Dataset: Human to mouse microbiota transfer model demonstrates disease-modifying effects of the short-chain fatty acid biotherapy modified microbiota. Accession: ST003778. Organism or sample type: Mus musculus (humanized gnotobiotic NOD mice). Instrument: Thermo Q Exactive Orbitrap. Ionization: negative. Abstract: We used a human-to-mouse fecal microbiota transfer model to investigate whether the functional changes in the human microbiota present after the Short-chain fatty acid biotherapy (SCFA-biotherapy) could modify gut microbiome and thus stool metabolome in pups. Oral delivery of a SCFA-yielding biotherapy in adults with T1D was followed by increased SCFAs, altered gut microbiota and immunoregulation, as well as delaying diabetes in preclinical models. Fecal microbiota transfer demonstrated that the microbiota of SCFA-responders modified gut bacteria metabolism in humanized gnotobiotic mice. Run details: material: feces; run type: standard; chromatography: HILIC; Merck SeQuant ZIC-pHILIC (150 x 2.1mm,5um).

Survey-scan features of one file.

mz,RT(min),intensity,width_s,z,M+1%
353.8887,10.79,3.7e4,47,-,-
381.8698,10.79,3.5e4,59,-,-
651.7780,10.81,3.7e4,34,-,-
617.7744,10.81,3.6e4,28,-,-
395.8540,10.81,3.1e4,56,-,-
136.8628,10.84,1.0e5,27,-,-
106.0410,10.84,1.0e5,4,-,-
148.0510,10.84,8.7e4,3,-,-
98.0246,10.84,7.6e4,6,-,-
111.0199,10.84,6.6e4,6,-,-
178.8152,10.84,5.7e4,11,-,-
230.0281,10.84,4.8e4,25,-,-
174.9542,10.84,3.1e4,46,-,-
526.8341,10.87,4.2e4,41,-,-
231.0232,10.90,3.7e4,25,-,-
743.7359,10.90,3.3e4,10,-,-
266.0893,10.92,1.2e5,19,-,-
620.7827,10.92,3.7e4,50,-,-
442.8586,10.92,3.3e4,20,-,-
106.0410,10.93,1.2e5,4,-,-
100.9738,10.96,5.3e4,29,-,-
542.8072,10.96,3.1e4,20,-,-
601.8024,10.96,3.0e4,14,-,-
147.0298,10.98,6.1e4,18,-,-
214.0698,11.00,6.1e4,13,-,-
100.9783,11.00,4.9e4,17,-,-
100.9954,11.00,3.8e4,16,-,-
116.0353,11.01,1.3e5,19,-,-
168.0279,11.01,8.3e4,24,-,-
376.8668,11.01,3.1e4,33,-,-
170.0802,11.03,4.5e4,10,-,-
208.0203,11.03,3.4e4,22,-,-
659.9074,11.03,3.1e4,9,-,-
336.8930,11.04,6.1e4,28,-,-
261.1371,11.04,4.4e4,20,-,-
553.9438,11.04,3.1e4,13,-,-
735.7484,11.06,4.3e4,35,-,-
163.0614,11.06,3.4e4,46,-,-
330.0224,11.06,3.1e4,15,-,-
411.0770,11.08,3.1e4,12,-,-
406.8698,11.11,3.5e4,41,-,-
629.9029,11.11,3.1e4,65,-,-
442.8572,11.12,3.3e4,23,-,-
100.9779,11.15,4.5e4,13,-,-
520.8129,11.17,4.2e4,35,-,-
619.8437,11.17,4.1e4,14,-,-
90.9431,11.19,5.3e4,16,-,-
668.7648,11.19,3.6e4,66,-,-
103.0148,11.19,3.5e4,127,-,-
92.9412,11.20,1.4e5,14,-,-
275.9734,11.20,3.7e4,17,-,-
235.9806,11.22,1.1e5,16,-,-
96.9406,11.22,5.4e4,13,-,-
513.8805,11.22,4.6e4,14,-,-
553.8727,11.22,3.9e4,17,-,-
447.9086,11.22,3.6e4,12,-,-
715.4708,11.22,3.4e4,41,-,-
106.0409,11.23,9.3e4,6,-,-
277.9710,11.23,9.0e4,15,-,-
280.9654,11.23,5.6e4,18,-,-
278.9663,11.23,3.9e4,13,-,-
279.9704,11.25,1.6e5,15,-,-
414.9654,11.25,3.6e4,10,-,-
174.9541,11.25,3.2e4,19,-,-
91.9438,11.27,4.2e4,15,-,-
281.9708,11.27,3.8e4,15,-,-
233.9814,11.28,5.1e4,14,-,-
194.9923,11.28,3.3e4,17,-,-
93.0453,11.30,5.2e4,13,-,-
295.4054,11.31,3.0e4,12,-,-
758.7518,11.33,5.0e4,58,-,-
617.7745,11.36,3.1e4,17,-,-
931.6904,11.36,3.0e4,30,-,-
127.0764,11.39,3.6e4,19,-,-
100.9800,11.44,3.1e4,8,-,-
345.8797,11.44,3.0e4,13,-,-
100.9785,11.46,6.1e4,19,-,-
533.9172,11.46,3.4e4,15,-,-
493.9257,11.49,7.3e4,13,-,-
110.0610,11.49,6.1e4,12,-,-
176.0328,11.50,1.3e5,11,-,-
216.0253,11.50,1.1e5,11,-,-
281.9970,11.50,9.2e4,13,-,-
387.9611,11.50,9.2e4,13,-,-
427.9536,11.50,7.8e4,13,-,-
599.8892,11.50,4.9e4,10,-,-
220.0226,11.50,4.7e4,11,-,-
313.9084,11.52,6.3e4,16,-,-
148.9700,11.52,4.3e4,18,-,-
185.9633,11.52,3.5e4,20,-,-
1098.6489,11.52,3.2e4,72,-,-
639.8815,11.52,3.1e4,9,-,-
321.9894,11.53,1.0e5,12,-,-
123.9886,11.53,7.5e4,17,-,-
419.8735,11.53,4.9e4,13,-,-
442.8593,11.55,3.2e4,18,-,-
288.1565,11.57,1.0e5,28,-,-
167.9316,11.57,9.1e4,29,-,-
207.9450,11.57,6.7e4,16,-,-
379.8809,11.57,6.1e4,17,-,-
485.8484,11.57,3.5e4,29,-,-
100.9783,11.58,4.6e4,15,-,-
273.9167,11.58,4.4e4,19,-,-
886.7208,11.58,3.2e4,25,-,-
192.0525,11.58,3.0e4,19,-,-
258.0606,11.60,5.5e4,18,-,-
752.7345,11.61,3.6e4,11,-,-
526.8378,11.63,4.8e4,14,-,-
743.7355,11.63,3.1e4,6,-,-
637.7731,11.63,3.1e4,35,-,-
395.8537,11.64,3.0e4,48,-,-
626.7781,11.66,3.2e4,7,-,-
169.9287,11.66,3.2e4,41,-,-
796.7212,11.66,3.1e4,27,-,-
495.8365,11.68,4.6e4,9,-,-
420.8755,11.69,3.1e4,14,-,-
106.0409,11.71,3.6e4,15,-,-
542.8065,11.71,3.1e4,18,-,-
439.8497,11.72,5.2e4,11,-,-
670.7565,11.72,4.3e4,43,-,-
428.8596,11.72,3.9e4,18,-,-
765.7254,11.72,3.7e4,17,-,-
648.7688,11.72,3.2e4,19,-,-
858.6999,11.74,4.6e4,112,-,-
355.0098,11.74,4.4e4,14,-,-
515.8495,11.74,3.5e4,14,-,-
504.3252,11.74,3.4e4,8,-,-
184.0614,11.76,3.2e4,105,-,-
286.0786,11.76,3.0e4,74,-,-
842.7062,11.77,3.2e4,14,-,-
537.8305,11.79,3.6e4,4,-,-
620.7820,11.79,3.3e4,14,-,-
626.7801,11.79,3.1e4,11,-,-
704.7612,11.80,3.0e4,20,-,-
844.7201,11.82,3.1e4,12,-,-
409.8891,11.83,4.2e4,11,-,-
384.9360,11.83,3.3e4,12,-,-
679.7669,11.83,3.1e4,10,-,-
235.0084,11.87,9.3e4,13,-,-
713.4734,11.87,6.8e4,74,-,-
325.0412,11.87,4.0e4,9,-,-
108.0202,11.87,3.8e4,15,-,-
392.9018,11.88,4.0e4,17,-,-
234.9875,11.88,3.0e4,6,-,-
213.0005,11.90,1.4e5,14,-,-
318.9647,11.90,7.2e4,11,-,-
303.0593,11.90,6.9e4,9,-,-
791.7390,11.90,3.7e4,43,-,-
424.9288,11.90,3.7e4,11,-,-
252.9930,11.91,6.0e4,11,-,-
1114.6138,11.91,3.6e4,11,-,-
353.8884,11.91,3.3e4,7,-,-
232.0590,11.91,3.2e4,10,-,-
535.2896,11.93,5.4e4,15,-,-
445.8839,11.93,3.9e4,14,-,-
412.8979,11.93,3.6e4,15,-,-
356.9039,11.96,1.3e5,324,-,-
212.0411,11.96,7.1e4,28,-,-
100.9920,11.96,6.9e4,56,-,-
565.8249,11.96,3.2e4,7,-,-
100.9899,11.98,1.1e5,8,-,-
185.0220,11.98,5.3e4,17,-,-
113.0244,12.01,6.2e4,21,-,-
307.0842,12.02,5.3e4,12,-,-
715.4713,12.02,4.4e4,58,-,-
100.9977,12.02,4.4e4,18,-,-
673.7644,12.02,4.1e4,47,-,-
106.0410,12.04,4.1e4,7,-,-
207.9535,12.04,3.2e4,139,-,-
877.7032,12.05,3.1e4,8,-,-
131.0349,12.07,7.2e4,26,-,-
1098.6470,12.07,4.4e4,49,-,-
515.8501,12.07,3.7e4,24,-,-
679.5014,12.07,3.5e4,32,-,-
548.8196,12.07,3.4e4,43,-,-
190.9436,12.07,3.0e4,27,-,-
261.1372,12.09,4.6e4,44,-,-
298.1899,12.09,3.1e4,9,-,-
825.7263,12.10,5.2e4,73,-,-
567.7995,12.10,3.3e4,37,-,-
100.9787,12.12,5.4e4,38,-,-
637.7738,12.12,3.7e4,26,-,-
401.3692,12.13,7.5e4,19,-,-
418.8594,12.13,3.9e4,11,-,-
714.4749,12.13,3.5e4,65,-,-
208.9346,12.13,3.0e4,12,-,-
264.0351,12.15,4.8e4,20,-,-
726.7473,12.15,3.5e4,57,-,-
610.2888,12.15,3.5e4,6,-,-
178.8152,12.15,3.1e4,7,-,-
507.8350,12.17,5.4e4,48,1,38
376.8660,12.17,3.5e4,16,-,-
980.6511,12.17,3.1e4,9,-,-
880.6931,12.17,3.0e4,8,-,-
665.7772,12.18,8.7e4,65,-,-
202.0346,12.18,7.1e4,17,-,-
620.7821,12.18,3.8e4,39,-,-
145.0507,12.18,3.5e4,59,-,-
504.3258,12.18,3.4e4,14,-,-
685.7760,12.20,7.4e4,22,-,-
